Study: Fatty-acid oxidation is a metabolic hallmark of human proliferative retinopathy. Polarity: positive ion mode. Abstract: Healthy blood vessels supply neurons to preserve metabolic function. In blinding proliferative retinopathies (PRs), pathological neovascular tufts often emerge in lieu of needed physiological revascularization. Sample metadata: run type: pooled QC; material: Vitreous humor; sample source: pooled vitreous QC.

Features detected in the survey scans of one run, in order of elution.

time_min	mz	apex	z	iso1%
7.73	347.926	1.9e5	-	-
7.73	252.045	1.4e5	-	-
7.73	321.131	1.4e5	-	-
7.73	351.882	9.7e4	-	-
7.73	180.003	4.9e5	-	-
7.73	102.055	4.8e5	-	-
7.73	167.074	4.0e5	1	10
7.73	265.923	3.3e5	-	-
7.73	333.910	2.1e5	-	-
7.73	255.063	1.1e5	-	-
7.74	106.050	1.5e6	1	3
7.74	114.091	6.3e5	-	-
7.74	165.988	6.0e5	-	-
7.74	562.327	3.4e5	1	34
7.74	88.039	2.3e5	-	-
7.74	212.842	2.0e5	-	-
7.74	524.371	1.3e5	1	26
7.75	130.086	9.0e5	1	6
7.77	88.112	1.9e5	-	-
7.78	280.154	9.8e4	-	-
7.79	266.139	1.8e5	-	-
7.79	560.311	1.0e5	1	27
7.80	141.959	1.7e6	-	-
7.80	173.081	1.0e5	-	-
7.80	196.868	9.8e4	-	-
7.80	115.087	1.9e5	-	-
7.81	208.133	2.8e5	1	10
7.81	188.068	2.3e5	-	-
7.81	150.077	1.9e5	-	-
7.81	304.101	1.6e5	1	20
7.82	150.112	8.9e5	1	6
7.82	159.969	5.2e5	-	-
7.82	113.964	4.4e5	-	-
7.82	180.990	3.2e5	-	-
7.82	110.020	2.9e5	-	-
7.82	154.990	2.4e5	-	-
7.82	98.512	2.3e5	-	-
7.82	172.094	2.2e5	-	-
7.82	223.988	2.0e5	-	-
7.82	139.963	1.9e5	-	-
7.82	97.969	1.9e5	-	-
7.82	73.065	1.8e5	-	-
7.82	224.011	1.4e5	-	-
7.82	262.084	1.3e5	-	-
7.83	165.967	1.5e6	-	-
7.83	128.107	1.2e5	-	-
7.84	164.128	1.4e6	1	6
7.84	104.107	2.1e5	-	-
7.84	214.084	1.1e5	-	-
7.85	123.055	3.4e5	-	-
7.85	255.097	2.6e5	1	14
7.86	301.941	5.8e5	1	5
7.86	534.296	5.6e5	1	27
7.86	317.915	4.1e5	-	-
7.86	249.928	1.7e5	-	-
7.86	233.954	1.4e5	-	-
7.87	149.993	1.5e6	1	3
7.87	329.010	9.6e5	1	8
7.87	496.340	4.6e5	1	26
7.87	285.967	4.4e5	1	7
7.87	360.957	4.0e5	1	7
7.87	292.970	1.5e5	-	-
7.87	86.060	1.4e5	-	-
7.87	344.984	9.9e5	1	7
7.87	120.102	9.0e5	-	-
7.87	276.996	3.3e5	-	-
7.87	388.026	2.2e5	-	-
7.87	518.322	1.5e5	1	33
7.88	134.019	1.2e6	1	3
7.88	372.052	3.3e5	1	9
7.88	261.022	2.3e5	-	-
7.88	356.078	1.9e5	-	-
7.88	245.048	1.2e5	-	-
7.89	313.036	4.6e5	1	8
7.89	269.994	2.4e5	-	-
7.90	304.212	1.6e5	1	17
7.91	245.053	5.3e5	1	9
7.91	146.117	4.5e5	1	8
7.91	318.191	1.6e5	1	23
7.92	183.988	2.2e5	-	-
7.92	121.105	1.6e5	-	-
7.92	140.996	1.4e5	-	-
7.92	181.988	1.3e5	-	-
7.93	86.909	2.1e5	-	-
7.93	162.149	1.2e5	-	-
7.94	144.982	1.3e6	-	-
7.94	84.911	5.8e5	-	-
7.94	241.203	1.1e5	2	28
7.94	166.123	1.1e5	-	-
7.94	90.977	2.2e5	-	-
7.96	100.076	6.3e5	1	4
7.96	242.925	4.1e5	-	-
7.96	180.904	1.1e5	-	-
7.97	118.065	6.3e5	-	-
7.97	132.065	6.1e5	1	5
7.97	158.964	1.6e5	-	-
7.97	164.930	1.5e5	-	-
7.98	146.980	5.9e5	-	-
7.98	151.951	2.8e5	-	-
7.98	120.003	2.1e5	-	-
